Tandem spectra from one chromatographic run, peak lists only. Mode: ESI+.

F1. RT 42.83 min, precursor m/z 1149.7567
309.127 85
353.415 80
383.402 73
441.329 78
485.301 100
573.349 81
617.412 65
705.513 100
974.043 62
1105.682 92

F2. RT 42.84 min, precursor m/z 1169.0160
309.293 4
353.307 4
529.492 4
1149.812 100
1150.779 47
1151.785 21
1152.855 6

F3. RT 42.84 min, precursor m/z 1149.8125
353.312 99
383.203 70
397.350 75
573.586 67
661.474 64
705.353 65
899.516 100
1018.835 59
1061.717 96
1105.561 58

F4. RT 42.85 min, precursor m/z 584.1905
177.131 9
221.241 15
243.205 7
251.803 20
354.964 12
376.985 8
450.537 38
459.005 100
540.211 9
562.262 10

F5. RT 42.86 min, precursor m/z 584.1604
221.274 16
251.819 15
265.146 7
273.852 11
354.891 12
377.039 11
398.771 7
450.525 32
458.991 100
539.865 8

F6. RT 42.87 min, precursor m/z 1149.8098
265.078 100
275.331 81
309.275 80
515.546 79
529.379 78
661.327 60
665.877 61
900.662 56
1061.705 61
1105.701 92

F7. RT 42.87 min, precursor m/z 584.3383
177.148 14
229.772 18
251.765 17
273.873 18
354.796 14
398.890 10
459.060 100
460.076 11
540.188 11
573.448 14

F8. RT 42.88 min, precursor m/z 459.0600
133.132 6
177.151 5
199.160 4
221.164 10
251.752 8
295.825 6
406.348 7
437.013 4
450.334 100
450.998 39

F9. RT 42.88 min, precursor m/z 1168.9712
309.226 5
1149.678 100
1150.773 50
1151.781 20

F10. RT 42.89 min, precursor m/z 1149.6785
309.378 51
339.324 62
353.161 45
441.280 100
485.384 60
529.406 48
661.381 41
899.349 52
1061.840 61
1105.940 66

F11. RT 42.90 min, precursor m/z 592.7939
459.087 20
584.154 100
585.140 11

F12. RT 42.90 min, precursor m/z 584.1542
133.127 11
221.203 17
229.739 17
251.805 18
354.937 16
398.783 9
450.493 29
459.002 100
460.178 10
540.209 17

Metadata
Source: Natrarchaeobius haloalkaliphilus
Instrument: LTQ XL
Study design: Intact polar lipids of halo(alkali)philic archaea from hypersaline lakes were profiled, one run per strain. The design is a survey of lipid composition across species, with no experimental treatment.
Setting: hypersaline lake isolate
Material: archaeal biomass lipid extract
Study: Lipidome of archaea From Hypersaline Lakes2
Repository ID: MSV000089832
